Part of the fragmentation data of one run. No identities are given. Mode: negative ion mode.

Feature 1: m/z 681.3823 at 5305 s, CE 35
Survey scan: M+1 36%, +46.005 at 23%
strong (>30%): 662.9360 637.2391 635.2834 431.4047 420.9230 403.2828 397.1915 393.4687 253.0982
medium (5-30%): 293.7583

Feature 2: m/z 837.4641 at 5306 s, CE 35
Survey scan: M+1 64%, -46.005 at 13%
strong (>30%): 833.7136 819.7239 791.4972 790.6920 492.3935 485.2602 426.2230 293.3091
medium (5-30%): 819.0298 687.6089

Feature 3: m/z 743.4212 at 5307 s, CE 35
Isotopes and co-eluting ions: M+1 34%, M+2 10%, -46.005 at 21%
strong (>30%): 725.4958 697.3360 667.2154 659.4388 507.1982
medium (5-30%): 726.7664 671.6552 655.6129 551.0341 493.3055

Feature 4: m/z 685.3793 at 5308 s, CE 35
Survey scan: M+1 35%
strong (>30%): 641.1532
medium (5-30%): 669.0411 641.9014 633.7574 626.6875 606.2836 567.3640 408.1275 389.2375 367.1548

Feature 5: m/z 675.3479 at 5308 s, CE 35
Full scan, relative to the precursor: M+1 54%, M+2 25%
strong (>30%): 657.3532 638.1589 629.0730 613.4402 591.2209
medium (5-30%): 631.9236 543.1111 511.0916 441.4758 423.3916

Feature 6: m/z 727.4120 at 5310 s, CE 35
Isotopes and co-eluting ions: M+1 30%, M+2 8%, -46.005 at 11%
strong (>30%): 681.2391
medium (5-30%): 709.5937 665.5055 663.3419 598.2458 397.1885
weak (<5%): 708.5854 554.3524 431.4311 405.1837

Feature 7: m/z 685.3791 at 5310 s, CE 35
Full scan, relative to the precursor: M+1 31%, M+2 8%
strong (>30%): 641.2091 640.3356
medium (5-30%): 670.5388 668.5471 643.1763 597.2018 485.2872 281.1588 279.2193 249.2150

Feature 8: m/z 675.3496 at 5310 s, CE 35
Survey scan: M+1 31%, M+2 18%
strong (>30%): 657.0886 541.4285
medium (5-30%): 637.7112 631.0628 628.9424 605.6729 591.1021 553.5259 435.6548 363.1273

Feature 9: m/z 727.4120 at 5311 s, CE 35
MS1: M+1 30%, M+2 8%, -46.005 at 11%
strong (>30%): 682.3155 681.2487
medium (5-30%): 711.6480 710.4178 709.5097 636.7629 626.5258 447.3416 373.6968 296.2266

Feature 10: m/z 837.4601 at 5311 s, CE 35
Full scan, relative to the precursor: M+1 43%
strong (>30%): 801.9348 791.5897 790.7073
medium (5-30%): 818.7978 810.5734 793.5718 752.9080 749.5029 611.5041 601.1729

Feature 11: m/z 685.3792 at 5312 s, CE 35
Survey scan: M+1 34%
strong (>30%): 641.5197 640.9038 623.1531
medium (5-30%): 669.1445 651.3930 643.1561 639.6088 409.1413 391.2545 250.2940

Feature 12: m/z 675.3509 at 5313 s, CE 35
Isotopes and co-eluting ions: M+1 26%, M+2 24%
strong (>30%): 657.3916 652.8156 638.8776 631.3401 616.3290 591.2860 573.8243 501.3463 284.3237 249.2570

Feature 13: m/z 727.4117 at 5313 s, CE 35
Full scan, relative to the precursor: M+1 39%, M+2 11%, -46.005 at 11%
strong (>30%): 682.1606 681.4991
medium (5-30%): 705.2069 684.2322 583.6627 572.2320 568.6981 562.5900 461.2351 449.4811

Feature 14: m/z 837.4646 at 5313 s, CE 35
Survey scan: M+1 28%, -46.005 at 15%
strong (>30%): 819.9150 819.1505 790.7831
medium (5-30%): 795.3942 792.2417 791.6015 769.1904 722.6620 587.2538 341.3176

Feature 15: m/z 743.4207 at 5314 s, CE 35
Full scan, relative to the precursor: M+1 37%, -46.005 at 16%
strong (>30%): 726.6601 726.0362 698.3416 660.7606 612.2029 508.4869 337.2820
medium (5-30%): 712.3790 626.1236 507.5605

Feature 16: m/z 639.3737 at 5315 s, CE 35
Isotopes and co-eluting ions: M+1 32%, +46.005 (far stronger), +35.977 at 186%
strong (>30%): 621.3726 593.2651 530.9586 249.3055
medium (5-30%): 595.3334 565.3741 484.9733 467.5238 407.2322 295.1620

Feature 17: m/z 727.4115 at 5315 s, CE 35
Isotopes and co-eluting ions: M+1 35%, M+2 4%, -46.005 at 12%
strong (>30%): 682.3643 681.3588
medium (5-30%): 710.3911 644.3385 636.6614 614.4307 592.4988 587.2424 516.2494 397.3484

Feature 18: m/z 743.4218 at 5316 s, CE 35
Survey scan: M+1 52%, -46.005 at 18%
strong (>30%): 698.1848 612.4695 580.4464 508.5087 414.3583 412.6566
medium (5-30%): 725.5357 700.2470 642.0578 628.2586

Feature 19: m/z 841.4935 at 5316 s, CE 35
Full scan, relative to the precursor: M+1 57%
strong (>30%): 798.4720 797.4544 538.5562
medium (5-30%): 824.4523 810.4456 769.4612 758.0317 756.3350 708.5552 630.5154

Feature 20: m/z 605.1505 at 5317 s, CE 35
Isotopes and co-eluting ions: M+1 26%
strong (>30%): 563.2501 545.2464 473.2470 269.0786
medium (5-30%): 587.1398 443.2778

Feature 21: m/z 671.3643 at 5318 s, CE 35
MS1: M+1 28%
strong (>30%): 653.0575 277.3446
medium (5-30%): 635.6125 626.8677 625.2292 583.6167 553.4360 535.2486 513.4752 349.2164

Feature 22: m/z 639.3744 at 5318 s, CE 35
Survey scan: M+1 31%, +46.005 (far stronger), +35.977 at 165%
strong (>30%): 249.1316
medium (5-30%): 621.7245 620.6616 619.2313 595.5616 593.1835 531.0446 493.4757 485.3547 389.4331

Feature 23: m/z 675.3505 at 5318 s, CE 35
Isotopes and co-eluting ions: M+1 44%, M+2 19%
strong (>30%): 658.4057 640.3126 631.5873 628.8547 608.2754 421.4066 212.1799
medium (5-30%): 638.3480 535.5852 529.6863

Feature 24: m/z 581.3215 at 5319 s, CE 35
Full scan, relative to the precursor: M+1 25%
strong (>30%): 563.4114
medium (5-30%): 365.2886
weak (<5%): 347.2566

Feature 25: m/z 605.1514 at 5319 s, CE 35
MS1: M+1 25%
strong (>30%): 563.3351 545.2610 473.3041 269.1134
medium (5-30%): 586.3102 443.2675
weak (<5%): 561.5268 542.6205 311.0901 210.1322

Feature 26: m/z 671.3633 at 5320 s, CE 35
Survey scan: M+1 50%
strong (>30%): 653.4368 277.2900
medium (5-30%): 639.3383 625.3108 616.9387 611.5609 543.1541 349.1850 279.1155 235.1002

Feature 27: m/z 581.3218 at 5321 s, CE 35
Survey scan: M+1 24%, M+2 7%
strong (>30%): 563.3273
medium (5-30%): 365.4371 347.3444

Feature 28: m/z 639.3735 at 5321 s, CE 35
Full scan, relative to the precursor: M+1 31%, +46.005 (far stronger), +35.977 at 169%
strong (>30%): 621.7995 593.1033 249.1628
medium (5-30%): 620.9888 595.7840 565.4073 549.2783 485.2056 381.3922 253.0795

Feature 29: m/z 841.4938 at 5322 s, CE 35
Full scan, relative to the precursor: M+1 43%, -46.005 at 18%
strong (>30%): 824.0895 818.8279 806.2884 803.4327 796.7026 756.5145 536.2175 512.0846 504.1934 373.3295

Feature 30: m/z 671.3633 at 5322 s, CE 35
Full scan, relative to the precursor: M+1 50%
strong (>30%): 654.4613 636.3300 628.4247 277.3374
medium (5-30%): 653.4736 611.7007 554.4211 418.0651 367.3197 279.2325

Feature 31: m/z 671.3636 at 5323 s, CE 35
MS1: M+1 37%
strong (>30%): 653.0871 349.2583 277.3414
medium (5-30%): 635.1215 627.4345 624.5824 611.6202 537.6109 395.4454 234.9511

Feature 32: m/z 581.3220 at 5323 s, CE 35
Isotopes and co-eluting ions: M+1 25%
strong (>30%): 563.3987
medium (5-30%): 365.3583 347.3663

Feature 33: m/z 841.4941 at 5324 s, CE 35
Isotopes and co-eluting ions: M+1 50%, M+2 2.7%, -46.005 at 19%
strong (>30%): 823.4926 809.5991 807.3530 806.3322 777.3173 756.5053
medium (5-30%): 825.7475 824.4849 755.1767 620.5313

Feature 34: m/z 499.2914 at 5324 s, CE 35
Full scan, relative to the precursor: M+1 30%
strong (>30%): 481.2303 452.9626
medium (5-30%): 471.4838 441.4103 437.4032 435.7440 411.3325 364.2922 291.2184 263.1998

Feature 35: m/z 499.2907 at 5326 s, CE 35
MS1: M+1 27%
strong (>30%): 482.8492 480.9908 468.8832 455.9377 455.2716 453.3392 409.2468 327.2355 325.1337 263.1890

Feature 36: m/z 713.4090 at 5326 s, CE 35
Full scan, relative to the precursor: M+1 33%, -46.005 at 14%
strong (>30%): 695.4876 667.0099 485.0958 459.4001 280.1283 249.2504
medium (5-30%): 677.0556 515.4230 417.2769 399.7147

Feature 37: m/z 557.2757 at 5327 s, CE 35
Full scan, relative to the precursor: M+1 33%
strong (>30%): 513.2695 249.2784
medium (5-30%): 539.0110 523.2267 521.3134 512.2904 494.3918 473.3990 421.3745 163.0267

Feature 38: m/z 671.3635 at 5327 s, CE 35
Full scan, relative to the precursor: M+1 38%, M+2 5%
strong (>30%): 277.2880
medium (5-30%): 654.5093 653.6129 626.5573 609.6329 604.8010 398.2426 367.0502 349.2720 278.2920

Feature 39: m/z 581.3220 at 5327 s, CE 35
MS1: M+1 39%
strong (>30%): 564.4496 563.3700
medium (5-30%): 366.3068 365.3257
weak (<5%): 347.3685

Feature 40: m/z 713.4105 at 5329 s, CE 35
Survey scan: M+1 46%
strong (>30%): 667.5749 666.8268 485.1232
medium (5-30%): 695.4182 694.7302 648.8395 629.6136 459.3936 401.4904 249.2193

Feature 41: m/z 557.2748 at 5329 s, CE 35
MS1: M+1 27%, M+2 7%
strong (>30%): 513.1918 249.2967
medium (5-30%): 539.4131 473.2332 163.0557
weak (<5%): 550.3646 491.1625 382.3788

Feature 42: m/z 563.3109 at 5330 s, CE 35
strong (>30%): 365.3118 347.3398 269.0297
medium (5-30%): 431.2435
weak (<5%): 311.1490

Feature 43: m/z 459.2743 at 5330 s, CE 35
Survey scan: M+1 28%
strong (>30%): 145.0430
medium (5-30%): 441.1836 413.0754 313.3467
weak (<5%): 416.0760 162.9110

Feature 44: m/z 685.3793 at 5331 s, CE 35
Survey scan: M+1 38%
strong (>30%): 639.2709 249.2511
medium (5-30%): 638.6226 407.0998 389.1782 279.3162
weak (<5%): 621.3846 485.0218

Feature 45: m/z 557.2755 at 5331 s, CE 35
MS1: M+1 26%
strong (>30%): 513.2803 249.2641
medium (5-30%): 539.6236 538.8893 521.2216 263.2240 162.9997
weak (<5%): 521.8790 510.9860 496.5026

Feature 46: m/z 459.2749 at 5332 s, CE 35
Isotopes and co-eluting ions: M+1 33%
strong (>30%): 144.9513
medium (5-30%): 441.3418 415.3532 413.1853 313.2560
weak (<5%): 440.6920 163.0755

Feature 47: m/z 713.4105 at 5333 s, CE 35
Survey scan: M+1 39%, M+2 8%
strong (>30%): 695.9145 668.7296 667.9976 667.1818 486.1525 485.3406
medium (5-30%): 678.7429 552.5758 538.1095 431.2430

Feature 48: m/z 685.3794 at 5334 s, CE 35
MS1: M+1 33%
strong (>30%): 639.1922 249.2691
medium (5-30%): 485.1232 407.2795
weak (<5%): 676.5816 423.4444 279.2153

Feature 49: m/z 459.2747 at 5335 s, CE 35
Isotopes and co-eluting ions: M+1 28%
strong (>30%): 145.0184
medium (5-30%): 441.5116 415.2797 163.1997
weak (<5%): 423.3564 413.2545

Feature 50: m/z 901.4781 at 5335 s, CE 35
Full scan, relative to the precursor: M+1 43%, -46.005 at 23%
strong (>30%): 855.4059 801.6455 759.5587 659.1646
medium (5-30%): 865.4224 811.9735 746.2433 739.5966 645.4390 539.3641

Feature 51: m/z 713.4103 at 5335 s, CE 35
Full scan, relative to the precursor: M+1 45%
strong (>30%): 696.5027 668.5073 667.8436 568.3157 485.7811 459.4785 249.2697
medium (5-30%): 695.5783 467.3972 460.5621

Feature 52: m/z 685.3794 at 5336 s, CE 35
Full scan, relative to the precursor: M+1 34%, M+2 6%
strong (>30%): 639.2697
medium (5-30%): 638.6511 601.5013 485.1779 424.2680 407.2316 279.2964 249.2551
weak (<5%): 423.2816 255.3040

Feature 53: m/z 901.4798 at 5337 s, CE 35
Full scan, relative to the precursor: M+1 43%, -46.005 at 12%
strong (>30%): 884.8426 883.5676 855.3996
medium (5-30%): 863.8483 857.0608 839.5567 815.6006 755.5213 737.6391 598.7706

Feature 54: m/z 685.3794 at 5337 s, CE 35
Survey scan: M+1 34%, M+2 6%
strong (>30%): 639.9971
medium (5-30%): 668.7170 625.4421 602.2863 540.3005 486.2417 424.4304 390.2765 250.2962 249.2972

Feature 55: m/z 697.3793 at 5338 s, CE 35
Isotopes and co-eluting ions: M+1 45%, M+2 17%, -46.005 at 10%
strong (>30%): 651.2283
medium (5-30%): 419.2030 401.3674
weak (<5%): 679.5601 651.9312 595.9054

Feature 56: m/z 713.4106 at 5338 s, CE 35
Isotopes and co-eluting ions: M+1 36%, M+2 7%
strong (>30%): 668.3237
medium (5-30%): 677.3098 667.3314 486.4862 485.2079 484.3932 461.3182 460.5123 459.3939 417.0693

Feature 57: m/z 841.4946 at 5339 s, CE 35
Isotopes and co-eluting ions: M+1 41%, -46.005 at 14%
strong (>30%): 809.5546 803.7213 795.1481 671.4456 647.4044
medium (5-30%): 799.2390 752.0396 749.4855 615.2309 587.1893

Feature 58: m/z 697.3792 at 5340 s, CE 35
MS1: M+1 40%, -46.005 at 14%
strong (>30%): 651.2979
medium (5-30%): 679.5775 419.2012 249.3145

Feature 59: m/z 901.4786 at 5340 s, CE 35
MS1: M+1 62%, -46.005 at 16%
strong (>30%): 855.4100 754.3977
medium (5-30%): 883.8232 863.5632 774.7838 647.3369 595.3353 545.2869 492.7550 415.3486

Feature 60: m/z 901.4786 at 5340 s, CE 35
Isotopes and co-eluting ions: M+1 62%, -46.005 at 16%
strong (>30%): 898.3419 884.5285 882.3283 856.2861 830.4511 818.0562 647.3029 639.5801 589.6099 532.3517

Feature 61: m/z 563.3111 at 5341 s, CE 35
strong (>30%): 365.3771 347.2951 269.0422
medium (5-30%): 431.1620 270.1818
weak (<5%): 545.3137 443.2189 311.0139

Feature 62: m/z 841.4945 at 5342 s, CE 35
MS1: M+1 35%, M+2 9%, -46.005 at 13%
strong (>30%): 823.5685 819.2868 802.6091
medium (5-30%): 805.4216 776.5808 756.5684 745.9805 611.2549 587.5203 496.2877

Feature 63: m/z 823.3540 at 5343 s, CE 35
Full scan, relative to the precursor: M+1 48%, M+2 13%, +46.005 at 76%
strong (>30%): 691.4279 563.3619 269.0499
medium (5-30%): 545.3632 443.2131 311.1553
weak (<5%): 805.0218 673.4926 431.3461

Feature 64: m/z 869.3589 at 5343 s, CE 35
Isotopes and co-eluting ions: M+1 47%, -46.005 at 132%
strong (>30%): 856.3337 851.7310 850.9136 822.6381 538.1143
medium (5-30%): 852.7480 836.4937 808.5876 774.5678 598.1902

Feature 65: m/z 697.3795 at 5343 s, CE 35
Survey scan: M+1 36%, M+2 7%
strong (>30%): 652.3948
medium (5-30%): 651.5937
weak (<5%): 679.2425 665.8817 431.9210 364.1163 250.2831

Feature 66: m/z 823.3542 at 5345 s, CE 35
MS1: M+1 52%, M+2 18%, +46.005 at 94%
strong (>30%): 691.4426 563.2249 269.0482
medium (5-30%): 673.5615 545.2406 443.1896
weak (<5%): 311.0951

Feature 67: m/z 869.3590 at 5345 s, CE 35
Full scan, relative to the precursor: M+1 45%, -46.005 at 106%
strong (>30%): 851.7093 850.9993 822.6207 795.5468 788.3909 776.9372 754.2745 539.3315 537.2931 494.9832

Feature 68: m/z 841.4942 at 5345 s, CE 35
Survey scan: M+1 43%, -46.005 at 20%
strong (>30%): 823.9992 822.8615 818.4095 798.5226 778.9159 770.3234 757.1055 695.2982 515.2814 475.4445

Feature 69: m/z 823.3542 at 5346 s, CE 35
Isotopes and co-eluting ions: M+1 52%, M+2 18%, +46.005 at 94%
strong (>30%): 691.4339 563.2964 269.0574
medium (5-30%): 692.5359 564.3739 545.2079 270.0790
weak (<5%): 673.4683 585.4922 443.2466

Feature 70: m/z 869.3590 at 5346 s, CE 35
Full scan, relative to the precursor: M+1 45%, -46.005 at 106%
strong (>30%): 851.9386 823.4047 597.3358
medium (5-30%): 813.0367 785.5025 768.2277 677.5071 611.8393 558.5261 379.3188

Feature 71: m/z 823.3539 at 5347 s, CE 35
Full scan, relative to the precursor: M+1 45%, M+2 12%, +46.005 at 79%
strong (>30%): 691.4409 563.2424 269.0887
medium (5-30%): 545.2057 443.2112 311.1924
weak (<5%): 673.4431 585.4759 268.1474

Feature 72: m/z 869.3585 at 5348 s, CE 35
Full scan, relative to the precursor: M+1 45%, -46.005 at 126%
strong (>30%): 851.6771 850.6663 837.5609 824.9993 823.6583 818.5103 754.7322 717.4201 512.1888 433.3660

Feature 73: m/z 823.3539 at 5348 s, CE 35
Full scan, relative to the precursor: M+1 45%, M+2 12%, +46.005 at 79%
strong (>30%): 691.4064 563.1852 269.0422
medium (5-30%): 692.5121 564.4064 545.2311 443.3385 311.1308 270.1047
weak (<5%): 546.2767

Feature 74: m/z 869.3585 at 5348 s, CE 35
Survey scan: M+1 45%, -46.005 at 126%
strong (>30%): 851.3936 826.2260 823.6451 713.8486 635.5318 539.9889 539.2430 472.0826
medium (5-30%): 811.5408 675.4783

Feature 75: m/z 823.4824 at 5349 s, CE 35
strong (>30%): 691.3928 563.3258 269.0440
medium (5-30%): 545.2816 443.1448
weak (<5%): 673.4562 585.3868 311.1206

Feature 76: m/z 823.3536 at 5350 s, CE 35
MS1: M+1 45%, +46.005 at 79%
strong (>30%): 691.3983 563.2075 269.0496
medium (5-30%): 692.4212 673.3892 564.2811 545.2491 443.1638 311.1542 270.0580

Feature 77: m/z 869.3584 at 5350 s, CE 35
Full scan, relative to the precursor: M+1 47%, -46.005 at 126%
strong (>30%): 851.8481 839.5270 835.6550 824.6347 823.6005 787.0986 748.3924 654.3627 600.2278 493.4860

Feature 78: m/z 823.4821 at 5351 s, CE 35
strong (>30%): 691.3598 563.2926 269.0515
medium (5-30%): 545.2508 443.2564
weak (<5%): 673.3661 270.1950

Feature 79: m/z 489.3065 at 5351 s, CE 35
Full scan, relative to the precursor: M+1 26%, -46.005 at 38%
strong (>30%): 443.1897
medium (5-30%): 279.3301

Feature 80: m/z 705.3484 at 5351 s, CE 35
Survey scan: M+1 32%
strong (>30%): 687.4402 383.2771 277.3228
medium (5-30%): 688.4986 669.5880 661.3444 587.4643 427.1601 391.2281 269.0419

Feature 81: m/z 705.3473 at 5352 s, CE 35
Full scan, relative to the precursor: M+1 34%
strong (>30%): 277.3289
medium (5-30%): 687.4313 669.5695 660.3882 659.1485 517.1196 427.1731 401.3213 383.1444 269.1245

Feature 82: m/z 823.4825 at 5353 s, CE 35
strong (>30%): 691.4046 563.3050 269.0648
medium (5-30%): 545.2458 311.2031
weak (<5%): 673.4695 443.2637

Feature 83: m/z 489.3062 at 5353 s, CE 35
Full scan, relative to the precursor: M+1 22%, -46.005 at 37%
strong (>30%): 443.0587
medium (5-30%): 279.2809
weak (<5%): 470.7779 445.3166

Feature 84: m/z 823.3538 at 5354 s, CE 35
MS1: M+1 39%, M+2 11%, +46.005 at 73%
strong (>30%): 692.3519 564.2834 270.1196 269.1270
medium (5-30%): 693.4442 565.2402 563.2621 546.3513 545.2009 444.2415

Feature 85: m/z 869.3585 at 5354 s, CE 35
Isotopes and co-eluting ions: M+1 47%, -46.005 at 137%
strong (>30%): 861.8333 852.5091 831.1778 824.6688 705.6467 682.9418 597.3317 457.4359 379.2288 303.1667

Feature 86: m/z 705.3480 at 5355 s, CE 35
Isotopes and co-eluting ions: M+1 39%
strong (>30%): 687.4163 277.2833
medium (5-30%): 686.7630 645.5563 587.4045 383.2001 269.1420
weak (<5%): 661.4618 469.2044 392.1653

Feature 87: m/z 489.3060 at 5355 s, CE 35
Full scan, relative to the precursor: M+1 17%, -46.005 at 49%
strong (>30%): 443.0611
medium (5-30%): 279.3011
weak (<5%): 471.2105

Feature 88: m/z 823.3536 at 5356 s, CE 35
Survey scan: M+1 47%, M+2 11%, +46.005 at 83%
strong (>30%): 692.4908 564.2771 270.0442 269.0702
medium (5-30%): 693.5222 691.6501 563.2551 547.2689 546.1951 545.2233

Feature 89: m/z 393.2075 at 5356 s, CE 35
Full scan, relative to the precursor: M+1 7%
strong (>30%): 277.1335

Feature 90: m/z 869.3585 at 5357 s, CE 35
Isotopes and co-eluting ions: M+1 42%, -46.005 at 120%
strong (>30%): 853.6394 833.8165 824.7631 799.6417 781.6030 761.4493 659.4747 592.5182 562.6028 397.1656

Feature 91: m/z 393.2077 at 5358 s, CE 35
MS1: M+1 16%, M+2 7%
strong (>30%): 277.1628

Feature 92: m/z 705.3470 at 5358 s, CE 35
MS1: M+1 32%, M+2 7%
strong (>30%): 383.2040 278.3301 277.2341
medium (5-30%): 688.5359 687.5184 662.6232 661.5912 645.6472 427.2648 251.1958

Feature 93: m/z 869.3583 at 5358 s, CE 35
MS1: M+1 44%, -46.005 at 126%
strong (>30%): 853.5637 827.4906
medium (5-30%): 839.5125 835.4743 832.6179 824.7588 797.2214 703.4543 573.5655 556.4890

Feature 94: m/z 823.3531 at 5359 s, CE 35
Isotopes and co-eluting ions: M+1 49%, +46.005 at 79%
strong (>30%): 692.4307 564.2693 270.1672 269.0209
medium (5-30%): 693.3433 691.4986 563.2421 546.2806 545.2584 271.1562

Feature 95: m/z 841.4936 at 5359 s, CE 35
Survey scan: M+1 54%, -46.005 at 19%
strong (>30%): 837.2863 828.5593 824.5676 823.3163 814.8081 805.3137 746.1506 723.3694 714.4368 655.7318

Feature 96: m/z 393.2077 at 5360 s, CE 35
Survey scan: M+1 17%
strong (>30%): 277.1400

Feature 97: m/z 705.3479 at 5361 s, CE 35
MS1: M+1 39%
strong (>30%): 383.1725 277.3463
medium (5-30%): 688.5795 687.5446 659.9578 646.4559 645.3961 384.1026 278.3049 269.2023

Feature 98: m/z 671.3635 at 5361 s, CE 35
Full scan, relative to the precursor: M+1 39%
strong (>30%): 513.3498 277.2338
medium (5-30%): 652.7266 625.0036 522.5486 512.7000 511.1580 445.3526 250.9895 221.0139

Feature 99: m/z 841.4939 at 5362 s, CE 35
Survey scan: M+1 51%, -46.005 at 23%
strong (>30%): 825.4600 824.5903 757.9343 756.7180 754.6120 738.0678 696.4221 557.0368 268.8599 266.1268

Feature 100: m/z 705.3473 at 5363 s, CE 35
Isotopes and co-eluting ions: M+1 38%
strong (>30%): 688.3399 687.5161 670.6465 652.5842 645.5520 577.5222 427.0518 383.3193 278.3080 269.1208

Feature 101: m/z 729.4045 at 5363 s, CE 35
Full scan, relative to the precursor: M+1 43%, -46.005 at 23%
strong (>30%): 711.4564 683.4173 682.7488 675.7330 543.3452 411.2040 384.9012 371.1664
medium (5-30%): 697.7901 665.8965

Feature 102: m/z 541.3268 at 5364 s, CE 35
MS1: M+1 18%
strong (>30%): 481.2948
medium (5-30%): 497.3527
weak (<5%): 523.3088 359.2046

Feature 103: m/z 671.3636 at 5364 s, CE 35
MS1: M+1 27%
strong (>30%): 653.2319 624.9020 513.1030 277.3346
medium (5-30%): 643.4122 635.2858 607.1022 603.2670 599.2049 253.0038

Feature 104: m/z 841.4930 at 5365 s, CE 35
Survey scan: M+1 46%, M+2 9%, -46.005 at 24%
strong (>30%): 824.8259 823.9498 806.7867 804.5859 795.9217 788.8619 777.8395 774.7556 562.2877 309.0406

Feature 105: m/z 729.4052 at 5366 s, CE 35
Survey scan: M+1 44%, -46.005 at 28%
strong (>30%): 713.2914 711.1370 687.3633 685.3575 683.6452 545.0834 459.3682 448.0861
medium (5-30%): 707.3480 682.6088

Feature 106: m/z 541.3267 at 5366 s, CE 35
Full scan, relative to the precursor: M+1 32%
strong (>30%): 481.3157
medium (5-30%): 523.3791 495.3596

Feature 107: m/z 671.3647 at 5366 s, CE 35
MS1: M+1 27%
strong (>30%): 513.0548
medium (5-30%): 653.3740 652.5205 642.4293 639.6581 627.0109 613.6786 607.3026 595.2726 251.2392

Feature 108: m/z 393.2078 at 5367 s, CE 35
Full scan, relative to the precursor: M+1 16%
strong (>30%): 278.1927 277.1946

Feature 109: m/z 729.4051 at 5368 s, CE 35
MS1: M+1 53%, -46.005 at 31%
strong (>30%): 693.7619 682.8050
medium (5-30%): 713.7006 695.5673 683.5835 665.4255 645.3940 639.4224 625.7008 587.4401

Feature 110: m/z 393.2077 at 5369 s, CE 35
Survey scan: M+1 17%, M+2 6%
strong (>30%): 278.1664 277.1726
weak (<5%): 279.1951

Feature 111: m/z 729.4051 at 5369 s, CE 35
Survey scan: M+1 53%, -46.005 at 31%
strong (>30%): 713.0210 672.2623 668.6630 666.4307 606.5997 549.2734 468.8482 465.4644 453.2785 249.1882

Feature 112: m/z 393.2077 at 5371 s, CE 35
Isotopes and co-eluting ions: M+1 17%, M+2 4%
strong (>30%): 278.1697 277.2053

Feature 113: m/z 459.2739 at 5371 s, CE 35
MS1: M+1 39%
strong (>30%): 144.9234
medium (5-30%): 441.4035 415.4543 413.0820 295.2932
weak (<5%): 423.4114 396.0371 345.3909 299.3722

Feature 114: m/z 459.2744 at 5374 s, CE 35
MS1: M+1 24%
strong (>30%): 145.0145
medium (5-30%): 415.3819 313.2968
weak (<5%): 443.2586 440.8467 413.2880

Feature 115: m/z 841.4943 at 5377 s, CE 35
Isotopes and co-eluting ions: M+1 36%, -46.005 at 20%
strong (>30%): 823.8869 795.6912 794.4116 735.1220 719.5448 714.6180 496.4951
medium (5-30%): 777.3020 758.2240 528.4819

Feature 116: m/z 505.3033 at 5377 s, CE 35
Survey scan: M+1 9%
strong (>30%): 307.3208
medium (5-30%): 459.2396 255.2429
weak (<5%): 249.1124 197.0519

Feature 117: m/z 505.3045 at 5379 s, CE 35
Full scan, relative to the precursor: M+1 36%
strong (>30%): 307.2947
medium (5-30%): 459.4889 255.2430
weak (<5%): 249.0733

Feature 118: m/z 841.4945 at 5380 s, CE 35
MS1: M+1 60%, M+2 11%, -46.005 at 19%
strong (>30%): 825.5633 805.7568 794.6771 750.8881 641.7038 486.1036
medium (5-30%): 824.2056 823.1125 795.3505 550.4069

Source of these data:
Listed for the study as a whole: Petroselinum crispum, blank sample
Instrument: LTQ-FT (Thermo Fisher Scientific)
Sample: organism: Petroselinum crispum; treatment: cultivation shelf grown, 15N labeled; cultivar: Paramount
Data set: LC-MS analysis of parsley
